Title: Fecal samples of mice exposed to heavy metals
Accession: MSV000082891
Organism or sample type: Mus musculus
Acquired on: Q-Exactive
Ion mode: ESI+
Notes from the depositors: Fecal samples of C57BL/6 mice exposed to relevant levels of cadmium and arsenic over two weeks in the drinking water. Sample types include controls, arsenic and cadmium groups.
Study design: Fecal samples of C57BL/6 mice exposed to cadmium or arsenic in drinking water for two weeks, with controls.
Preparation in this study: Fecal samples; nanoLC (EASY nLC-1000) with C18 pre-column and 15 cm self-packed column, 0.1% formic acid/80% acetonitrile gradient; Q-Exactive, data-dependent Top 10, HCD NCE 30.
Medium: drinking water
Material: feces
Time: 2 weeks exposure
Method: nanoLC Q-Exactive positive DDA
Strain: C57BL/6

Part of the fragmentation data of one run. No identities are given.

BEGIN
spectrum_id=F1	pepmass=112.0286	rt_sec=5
    ProductMz Abundance [%]
       56.966            17
       57.034             2
       66.005             6
       75.010            54
       81.010             3
       84.016           100
       90.016             5
       93.021            20
END

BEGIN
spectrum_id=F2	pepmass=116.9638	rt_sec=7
    ProductMz Abundance [%]
       70.066           100
       71.069            19
       99.045             3
END

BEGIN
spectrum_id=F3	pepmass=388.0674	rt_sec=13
    ProductMz Abundance [%]
       85.029             3
      163.977             4
      177.993             2
      183.982             4
      187.977             2
      191.972             4
      205.988           100
      206.996             7
      217.988            15
      218.996             4
      229.988             6
      232.003            12
      235.998            17
      237.006             4
      247.998             2
      259.999             4
      266.010             3
      278.010             5
      296.020            20
END

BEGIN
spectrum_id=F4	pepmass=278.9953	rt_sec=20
    ProductMz Abundance [%]
       57.071            13
      149.024           100
      164.985             2
      166.985             3
      168.981             3
      184.949             4
      185.950             3
      186.948            92
      204.958             3
      208.996             6
      210.991             7
      241.022            11
      243.017            12
END

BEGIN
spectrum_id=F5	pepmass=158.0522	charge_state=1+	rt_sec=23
    ProductMz Abundance [%]
       75.010            14
       81.010             9
       84.016            32
       90.016            21
       93.021             8
       99.021             5
      103.023            16
      111.969             2
      112.029           100
      121.034             2
END

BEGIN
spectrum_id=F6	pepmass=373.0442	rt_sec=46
    ProductMz Abundance [%]
       73.048            34
       74.047             4
       75.045             4
       91.058            39
       92.057             4
       93.055             5
      145.966             4
      146.974             3
      163.977             4
      164.985            54
      177.993             7
      189.993             3
      191.001            83
      206.995             7
      208.004             4
      218.996            92
      235.998            12
      237.002             8
      239.021             5
      244.975             5
      262.986            18
      280.996           100
      285.011            14
      286.011            16
      287.008            29
      355.264            15
      356.072             5
      357.069            13
END

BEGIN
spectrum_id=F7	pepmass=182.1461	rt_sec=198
    ProductMz Abundance [%]
       91.055             4
      119.049            14
      123.044            26
      136.076           100
      137.079             3
      147.044            18
      165.055            63
      166.058             2
END

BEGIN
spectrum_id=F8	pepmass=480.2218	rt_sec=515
    ProductMz Abundance [%]
       70.066             5
       84.081             3
       86.097             2
      116.071             2
      126.055             3
      129.103             7
      136.062             2
      152.057             7
      230.129            27
      248.140           100
      249.143             3
      274.119             6
      377.183            30
      378.167             2
      395.194             4
END

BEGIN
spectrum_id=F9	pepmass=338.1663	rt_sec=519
    ProductMz Abundance [%]
       60.057             4
       70.066             6
       72.082             2
       84.082             5
       86.036            16
       86.097             5
      110.072             3
      116.071             3
      129.103             2
      156.077             3
      234.124            73
      235.127           100
      236.129             2
      253.136             2
      261.107             2
      280.167             2
END

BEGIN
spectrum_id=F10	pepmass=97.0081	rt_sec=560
    ProductMz Abundance [%]
       60.987            20
       69.034             2
       78.998            47
       97.008           100
END

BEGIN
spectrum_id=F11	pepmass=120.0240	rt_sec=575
    ProductMz Abundance [%]
       60.987            14
       78.998            28
       84.960             4
       97.008            53
      102.014            14
      120.024           100
END

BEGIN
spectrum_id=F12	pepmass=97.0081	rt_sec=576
    ProductMz Abundance [%]
       60.987            21
       69.034             2
       78.998            50
       97.008           100
END

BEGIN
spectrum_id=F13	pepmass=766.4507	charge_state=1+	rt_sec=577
    ProductMz Abundance [%]
       72.082            17
      147.044            29
      205.134             5
      206.118            57
      218.118             7
      223.144            15
      276.208            10
      277.192            19
      294.218           100
      295.221             3
      369.181             2
      423.229             9
      440.255            97
      441.259             5
END

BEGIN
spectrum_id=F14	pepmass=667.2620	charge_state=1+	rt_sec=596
    ProductMz Abundance [%]
       70.066             3
       72.082             2
       84.082             2
       86.097             3
      140.071            11
      146.061             3
      148.076             7
      190.050             5
      255.114             3
      259.108            14
      273.124             3
      283.109             3
      287.140             2
      301.119           100
      302.123             2
      319.130            71
      320.133             2
      377.147             4
END

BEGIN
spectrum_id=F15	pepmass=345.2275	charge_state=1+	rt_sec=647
    ProductMz Abundance [%]
       57.035            37
       67.055            51
       69.071            43
       71.050            45
       79.055            47
       81.071            85
       83.086            42
       84.082            38
       93.071            68
       95.050            41
       95.086            99
       97.066            84
       99.081            47
      107.086            66
      109.065           100
      109.102            55
      111.081            43
      119.086            43
      121.102            60
      123.081            92
      125.097            62
      131.086            43
      133.102            38
      145.102            39
      169.087            64
      221.154            44
      273.186            56
      291.196            68
END

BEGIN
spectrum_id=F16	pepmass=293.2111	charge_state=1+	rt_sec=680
    ProductMz Abundance [%]
       67.055            45
       69.071            84
       81.071           100
       83.086            38
       91.055            39
       93.071            55
       95.086            69
       97.065            36
      105.070            57
      107.086            56
      109.065            33
      119.086            55
      121.102            36
      130.051            36
      130.065            39
      131.086            45
      133.102            63
      135.117            37
      137.046            69
      145.102            49
      147.117            52
      149.097            41
      151.112            32
      159.117            46
      229.087            51
      247.097            43
      275.202            99
      293.210            53
END

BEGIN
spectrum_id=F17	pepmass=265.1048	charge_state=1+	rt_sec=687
    ProductMz Abundance [%]
       67.055            21
       81.071            32
       84.082            21
       93.071            30
       95.086            28
      105.070            29
      107.086            34
      109.065            24
      109.102            20
      111.045            20
      119.086            39
      121.102            21
      122.072            23
      123.081            20
      125.097            20
      131.086            23
      133.102            47
      135.081            30
      145.102            27
      159.117            35
      161.097            34
      173.133            19
      187.112            20
      201.128            29
      204.175            23
      229.123            20
      247.133            25
      265.105           100
END

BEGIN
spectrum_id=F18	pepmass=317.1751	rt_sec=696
    ProductMz Abundance [%]
       81.071             4
       93.070             3
       95.086             7
      105.070             3
      107.086             4
      121.102             3
      131.086             4
      133.101             3
      145.101             4
      159.117             4
      171.117             3
      173.133             3
      183.117             3
      185.133             3
      189.128             5
      197.133            10
      215.144             4
      215.179             3
      225.164             9
      243.174             8
      243.211             7
      253.159             8
      253.195            50
      271.097             4
      271.172             8
      271.206           100
      281.191             8
      299.201            33
END

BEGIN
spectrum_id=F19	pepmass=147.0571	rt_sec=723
    ProductMz Abundance [%]
       91.055             3
       92.058             4
      118.066            29
      119.069           100
END

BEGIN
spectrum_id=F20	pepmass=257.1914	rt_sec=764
    ProductMz Abundance [%]
       95.050             8
      107.050            16
      123.044           100
      124.048             3
      135.044            10
      137.023             7
      163.039            58
      164.042             2
      229.086             3
END

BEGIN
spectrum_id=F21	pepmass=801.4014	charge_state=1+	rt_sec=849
    ProductMz Abundance [%]
       86.097             7
      236.038            30
      281.060             6
      282.044             3
      321.128            21
      349.122           100
      350.126             3
      395.128            51
END

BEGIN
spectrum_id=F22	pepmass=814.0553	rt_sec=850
    ProductMz Abundance [%]
      227.143             2
      235.148             3
      243.138            10
      245.153             8
      253.159             6
      271.169            16
      272.173             2
      285.185             3
      297.185             3
      307.242            12
      308.246             2
      317.226             9
      325.253             3
      335.237            34
      336.240             7
      353.246           100
      354.250            20
      371.257            38
      372.261             8
      389.268            23
      390.272             5
      407.279             3
END

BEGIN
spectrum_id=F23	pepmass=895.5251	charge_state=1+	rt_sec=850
    ProductMz Abundance [%]
       86.097             8
      116.071             3
      145.102             2
      213.164             4
      227.144             2
      234.150             3
      241.196             2
      243.139             8
      245.154             8
      247.169             2
      253.160             4
      262.145             3
      271.170             8
      307.243             9
      317.227             5
      319.242             3
      325.254             2
      335.238            18
      337.254             5
      353.249            59
      354.252             2
      355.264           100
      356.267             3
      371.259            22
      373.275            21
      389.270            11
END

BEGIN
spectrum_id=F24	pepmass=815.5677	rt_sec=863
    ProductMz Abundance [%]
      159.117            13
      199.149             6
      243.138            17
      244.142             7
      245.154             8
      253.159             5
      271.170            12
      307.242             8
      317.227             9
      319.243             7
      323.237             7
      324.241             8
      325.251             6
      335.237            35
      337.253            21
      351.232            14
      352.236            17
      353.247           100
      355.263           100
      356.267            10
      369.243            41
      370.246            46
      371.257            78
      373.274            36
      387.253            12
      388.257            13
      389.268            20
      391.285             6
END

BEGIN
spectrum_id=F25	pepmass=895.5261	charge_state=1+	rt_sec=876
    ProductMz Abundance [%]
       81.071             3
       95.086             3
      135.117             4
      145.102             3
      147.117             4
      157.102             4
      159.117             6
      161.133             3
      171.117             2
      175.112             3
      181.123             2
      185.133             2
      195.139             3
      199.149             2
      211.149             3
      213.164             3
      307.242             3
      317.227             5
      325.253             4
      335.238            33
      343.264            16
      353.248           100
      354.252             3
      355.264            46
      371.259            50
      373.275             8
      389.270            39
      407.280             6
END

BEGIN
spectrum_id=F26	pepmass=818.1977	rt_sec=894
    ProductMz Abundance [%]
      213.164             3
      245.153             4
      319.242             4
      337.252             7
      355.263           100
      356.265            21
      373.272            28
      374.276             6
END

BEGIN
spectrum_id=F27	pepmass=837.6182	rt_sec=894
    ProductMz Abundance [%]
      245.154             2
      319.243             3
      320.246             3
      337.253             4
      338.257             6
      339.260             3
      355.264            72
      356.267           100
      357.270            60
      358.273            11
      373.274            39
      374.277            59
      375.281            39
      376.283             7
      392.289             2
      427.326             3
      428.329             2
      429.263            14
      431.278            34
      432.282             2
      465.254             2
END

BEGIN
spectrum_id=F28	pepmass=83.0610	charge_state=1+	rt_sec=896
    ProductMz Abundance [%]
       55.055           100
       83.061            38
END

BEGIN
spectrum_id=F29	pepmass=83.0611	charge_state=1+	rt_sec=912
    ProductMz Abundance [%]
       55.055           100
       59.050             4
       83.061            33
END

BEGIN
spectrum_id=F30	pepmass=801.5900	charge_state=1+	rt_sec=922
    ProductMz Abundance [%]
       81.071             3
       95.086             2
      105.070             2
      107.086             3
      121.102             2
      133.102             3
      135.118             3
      145.102             3
      147.117             4
      159.117             9
      161.133             5
      173.133             3
      175.149             2
      193.123             2
      199.149             3
      207.139             2
      213.165             4
      227.180             3
      241.196             3
      245.154             4
      247.170             3
      319.243             6
      337.254            11
      355.264           100
      356.267             5
      357.280             5
      373.275            19
END

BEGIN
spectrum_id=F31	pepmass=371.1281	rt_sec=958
    ProductMz Abundance [%]
       73.048            10
       81.071             3
       91.058            10
       95.086             5
       97.066             5
      101.060             4
      105.071             2
      107.086             3
      109.102             4
      121.102             3
      123.081             5
      123.117             4
      133.102             3
      135.117             3
      139.112             3
      145.102             2
      147.117             2
      148.076             7
      157.102             3
      159.117             3
      166.087           100
      273.160             7
      285.011            11
      291.172             5
      311.203             2
      335.237             6
      353.249            38
      355.071             4
END

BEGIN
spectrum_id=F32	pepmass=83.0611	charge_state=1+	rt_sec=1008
    ProductMz Abundance [%]
       51.950             3
       55.055           100
       83.061            32
END

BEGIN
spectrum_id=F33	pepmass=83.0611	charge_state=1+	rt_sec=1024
    ProductMz Abundance [%]
       55.055           100
       83.061            29
END

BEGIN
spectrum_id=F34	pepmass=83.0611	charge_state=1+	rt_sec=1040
    ProductMz Abundance [%]
       55.055           100
       66.023             6
       83.061            46
END

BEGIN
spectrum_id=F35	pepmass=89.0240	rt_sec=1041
    ProductMz Abundance [%]
       61.029            34
       71.050             6
       72.045            93
       89.024           100
END

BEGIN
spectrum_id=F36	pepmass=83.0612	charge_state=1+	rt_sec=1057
    ProductMz Abundance [%]
       55.055           100
       83.061            44
END

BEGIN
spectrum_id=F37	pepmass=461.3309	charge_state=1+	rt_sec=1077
    ProductMz Abundance [%]
       96.954             3
      109.102             3
      126.022             2
      177.860             2
      178.030             2
      209.014             3
      211.028            42
      225.044            80
      227.023           100
      229.002            11
      234.812             2
      461.330            16
END

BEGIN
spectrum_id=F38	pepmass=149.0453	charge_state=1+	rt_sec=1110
    ProductMz Abundance [%]
       59.050            85
       73.066           100
       93.071            73
      107.086            87
      108.905            95
      121.029            54
      121.103            40
      131.049            73
      143.991            39
      149.045            75
END

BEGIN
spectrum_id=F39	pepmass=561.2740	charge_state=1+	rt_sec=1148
    ProductMz Abundance [%]
       81.071             3
       95.086             3
      101.060             4
      105.071             2
      107.086             4
      125.888             2
      145.101             3
      159.117             4
      301.217             4
      317.229             3
      335.238            24
      353.248           100
      371.260             4
      445.297            14
END

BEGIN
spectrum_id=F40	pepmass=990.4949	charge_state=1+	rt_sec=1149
    ProductMz Abundance [%]
      229.160             3
      335.238             4
      353.248            19
      369.280             6
      370.286             3
      371.259           100
      372.262             2
      389.270            16
      407.281             6
END

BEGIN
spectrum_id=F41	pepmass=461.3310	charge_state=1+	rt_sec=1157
    ProductMz Abundance [%]
      209.012             3
      211.028            48
      225.044            75
      227.023           100
      229.003             8
      461.332            13
END

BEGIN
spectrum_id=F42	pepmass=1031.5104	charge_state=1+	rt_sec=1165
    ProductMz Abundance [%]
      243.175             3
      271.206             2
      335.237            12
      353.248            36
      371.259           100
      372.263             3
      393.280             8
      411.290            21
      429.301            64
END

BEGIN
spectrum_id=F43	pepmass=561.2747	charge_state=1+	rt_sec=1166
    ProductMz Abundance [%]
       90.062             4
       95.087             4
      123.167             4
      185.134             4
      211.147             4
      215.144             3
      229.161             5
      297.873             4
      301.218             7
      335.237            21
      353.249           100
      354.251             4
      371.258            17
      427.285             5
      445.296            22
END

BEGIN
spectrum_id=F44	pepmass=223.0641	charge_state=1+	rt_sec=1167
    ProductMz Abundance [%]
       60.028             5
       63.918             4
       81.070             8
      149.024           100
      177.055             8
      184.203             6
      195.115             9
      223.064            10
END

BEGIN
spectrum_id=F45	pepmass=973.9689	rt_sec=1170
    ProductMz Abundance [%]
      335.238            10
      353.248            37
      354.251             7
      371.258           100
      372.261            19
END

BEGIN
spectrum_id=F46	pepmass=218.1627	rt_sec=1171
    ProductMz Abundance [%]
       98.112             4
      105.045             4
      141.001            17
      218.163           100
END

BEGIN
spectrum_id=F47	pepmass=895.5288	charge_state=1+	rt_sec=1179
    ProductMz Abundance [%]
       70.093             2
      121.102             3
      159.117             3
      335.238            14
      353.248            41
      355.264            30
      371.259           100
      372.262            13
      373.274             6
      460.499             3
      466.805             3
      470.944             3
END

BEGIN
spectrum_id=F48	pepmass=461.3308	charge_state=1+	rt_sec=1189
    ProductMz Abundance [%]
      209.012             4
      211.028            47
      225.044            74
      227.023           100
      229.002             8
      461.330            12
END

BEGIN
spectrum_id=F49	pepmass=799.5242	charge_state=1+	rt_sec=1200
    ProductMz Abundance [%]
       67.041             4
      124.931             4
      149.171             4
      171.119             3
      202.966             4
      215.145             4
      222.907             4
      225.164             6
      301.218             6
      317.229             5
      335.236            30
      353.248            61
      371.259           100
      418.043             5
END
